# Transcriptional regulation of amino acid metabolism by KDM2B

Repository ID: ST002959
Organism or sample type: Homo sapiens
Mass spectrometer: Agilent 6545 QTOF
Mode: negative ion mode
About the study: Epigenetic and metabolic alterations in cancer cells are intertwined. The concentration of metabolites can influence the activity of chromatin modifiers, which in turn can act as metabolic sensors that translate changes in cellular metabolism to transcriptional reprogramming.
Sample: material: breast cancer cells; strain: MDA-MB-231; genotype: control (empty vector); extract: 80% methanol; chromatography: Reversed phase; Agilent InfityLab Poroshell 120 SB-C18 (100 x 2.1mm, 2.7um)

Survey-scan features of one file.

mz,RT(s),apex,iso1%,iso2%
418.996,1111,4.7e4,-,-
173.023,1111,1.5e5,-,-
152.999,1111,5.1e4,-,-
403.002,1112,3.6e4,-,-
152.996,1113,6.6e4,-,-
367.003,1113,5.7e4,-,-
397.030,1113,3.5e4,-,-
244.069,1114,7.3e4,-,-
360.072,1114,4.8e4,-,-
545.025,1114,3.7e4,-,-
154.991,1114,3.5e4,-,-
160.027,1115,7.6e4,-,-
293.069,1115,6.9e4,-,-
209.003,1116,2.0e5,-,-
286.997,1116,6.6e4,-,-
299.016,1116,6.2e4,-,-
164.835,1116,5.8e4,-,-
417.000,1116,4.5e4,-,-
413.025,1116,4.3e4,-,-
245.066,1116,2.8e5,-,-
230.054,1116,2.8e5,-,-
144.032,1116,1.4e5,-,-
110.974,1116,7.5e4,-,-
326.989,1116,7.4e4,-,-
381.019,1116,5.7e4,-,-
257.006,1117,4.4e4,-,-
251.054,1118,2.1e5,-,-
291.066,1118,3.0e5,-,-
289.073,1118,2.8e5,-,-
226.994,1118,2.3e5,-,-
334.076,1118,2.0e5,-,-
194.988,1118,1.8e5,-,-
160.975,1118,1.2e5,-,-
335.073,1118,1.2e5,-,-
180.988,1118,9.7e4,-,-
170.986,1118,8.3e4,-,-
269.006,1118,5.5e4,-,-
127.000,1118,5.2e4,-,-
187.042,1119,1.6e5,-,-
223.020,1119,1.2e5,-,-
295.060,1119,8.7e4,-,-
146.011,1119,5.8e4,-,-
321.057,1120,3.7e5,-,-
157.015,1120,2.8e5,-,-
145.028,1120,1.9e5,-,-
242.943,1120,9.6e4,-,-
185.006,1120,6.8e4,-,-
347.095,1120,4.1e4,-,-
371.057,1120,4.0e4,-,-
116.999,1120,3.6e5,-,-
274.061,1120,3.5e5,-,-
202.019,1120,3.5e5,-,-
250.057,1120,2.9e5,-,-
265.033,1120,2.6e5,-,-
163.005,1120,1.7e5,-,-
92.994,1120,1.7e5,-,-
133.010,1120,1.7e5,-,-
172.027,1120,1.5e5,-,-
333.081,1120,1.5e5,-,-
288.077,1120,9.1e4,-,-
252.967,1120,8.4e4,-,-
317.007,1120,7.1e4,-,-
248.581,1120,4.6e4,-,-
135.008,1120,4.2e4,-,-
165.037,1121,1.6e5,-,-
162.042,1121,9.4e4,-,-
292.031,1121,8.9e4,-,-
164.041,1121,7.7e4,-,-
364.068,1121,7.7e4,-,-
345.061,1121,7.5e4,-,-
186.046,1121,4.2e4,-,-
139.000,1121,3.8e4,-,-
129.020,1122,1.1e5,-,-
302.050,1122,4.8e4,-,-
208.045,1122,4.8e4,-,-
381.231,1122,4.4e4,29,-
229.057,1122,3.9e4,-,-
318.068,1123,2.1e5,-,-
285.001,1123,8.8e4,-,-
150.025,1123,3.6e5,-,-
201.022,1123,1.3e5,-,-
264.037,1124,3.1e5,-,-
118.035,1124,2.3e5,-,-
206.016,1124,2.1e5,-,-
139.996,1124,1.7e5,-,-
103.023,1124,1.4e5,-,-
294.064,1124,1.3e5,-,-
349.055,1124,1.2e5,-,-
193.029,1125,1.9e5,-,-
358.038,1125,4.4e4,-,-
357.041,1125,3.9e4,-,-
281.045,1125,1.9e5,-,-
207.046,1125,1.7e5,-,-
279.053,1125,1.3e5,-,-
346.057,1125,1.0e5,-,-
192.928,1125,7.2e4,-,-
267.010,1125,6.1e4,-,-
192.033,1126,2.0e5,-,-
148.027,1126,1.9e5,-,-
251.968,1126,1.1e5,18,-
172.829,1126,1.0e5,-,-
132.012,1126,9.3e4,-,-
416.060,1126,4.0e4,-,-
149.023,1127,2.5e5,-,-
170.832,1127,2.0e5,-,-
296.617,1127,1.1e5,-,-
363.072,1127,6.5e4,-,-
168.835,1127,1.3e5,-,-
222.024,1127,8.4e4,-,-
351.048,1127,8.2e4,-,-
215.042,1127,7.5e4,-,-
348.059,1127,6.4e4,-,-
344.064,1127,4.4e4,-,-
303.056,1128,1.1e5,-,-
137.005,1128,4.8e4,-,-
107.011,1128,3.7e4,-,-
237.038,1128,3.2e5,-,-
178.017,1128,3.0e5,-,-
280.048,1128,2.6e5,-,-
236.041,1129,3.7e5,-,-
140.993,1129,3.3e5,19,-
350.052,1129,1.3e5,-,-
331.045,1129,1.2e5,-,-
194.029,1129,9.3e4,-,-
414.068,1129,3.8e4,-,-
259.049,1130,1.5e5,-,-
173.027,1130,2.5e5,-,-
332.041,1131,1.3e5,-,-
330.049,1131,7.0e4,-,-
401.049,1131,5.0e4,-,-
297.119,1131,3.5e4,-,-
142.990,1132,1.1e5,-,-
195.026,1132,9.3e4,-,-
402.044,1132,5.2e4,-,-
180.972,1132,4.3e4,-,-
238.037,1133,5.9e4,-,-
231.931,1133,1.0e5,-,-
252.993,1134,4.7e4,-,-
317.072,1134,3.5e4,-,-
212.997,1135,4.4e4,-,-
591.965,1135,3.6e4,-,-
287.039,1136,6.3e4,-,-
170.990,1138,8.0e4,-,-
288.034,1140,8.2e4,-,-
291.052,1140,6.9e4,-,-
238.996,1140,5.4e4,-,-
293.045,1140,8.4e4,-,-
144.991,1140,6.6e4,-,-
196.985,1140,5.7e4,-,-
547.957,1141,4.7e4,19,-
134.864,1141,4.3e4,-,-
132.867,1142,7.0e4,-,-
222.984,1144,6.2e4,-,-
524.929,1145,5.3e4,12,-
201.931,1146,1.0e5,-,-
590.928,1147,5.6e4,-,-
292.049,1148,1.1e5,-,-
103.023,1149,5.9e4,-,-
180.899,1149,5.4e4,-,-
164.926,1151,8.6e4,-,-
190.020,1151,6.9e4,-,-
426.022,1152,1.6e5,-,-
101.023,1152,8.8e4,-,-
402.994,1157,7.1e4,-,-
173.045,1158,4.5e4,-,-
248.041,1160,1.4e5,-,-
604.905,1161,4.5e4,-,-
403.555,1161,6.9e4,-,-
138.984,1161,4.4e4,-,-
382.551,1164,1.5e5,27,-
189.018,1166,5.7e4,-,-
178.977,1169,5.3e4,-,-
202.037,1169,3.5e4,-,-
188.022,1171,4.8e4,-,-
234.026,1172,1.0e5,-,-
442.018,1172,6.9e4,-,-
235.022,1173,8.4e4,-,-
233.030,1173,4.6e4,-,-
209.028,1174,4.3e4,-,-
581.931,1175,4.5e4,-,-
163.041,1182,1.0e5,-,-
189.018,1183,5.1e4,-,-
98.954,1185,1.4e5,-,-
188.981,1188,3.9e4,-,-
568.918,1188,3.6e4,-,-
165.020,1190,1.2e5,-,-
506.991,1198,8.7e4,-,-
567.915,1201,1.8e5,-,-
521.984,1201,1.3e5,-,-
147.010,1213,1.2e5,-,-
135.009,1216,3.8e4,-,-
174.008,1226,7.2e4,-,-
174.045,1236,7.4e4,-,-
173.025,1249,3.9e4,-,-
174.044,1262,7.2e4,-,-
174.008,1274,6.7e4,-,-
174.045,1278,6.8e4,-,-
173.025,1285,3.6e4,-,-
174.008,1290,7.5e4,-,-
173.044,1294,3.7e4,-,-
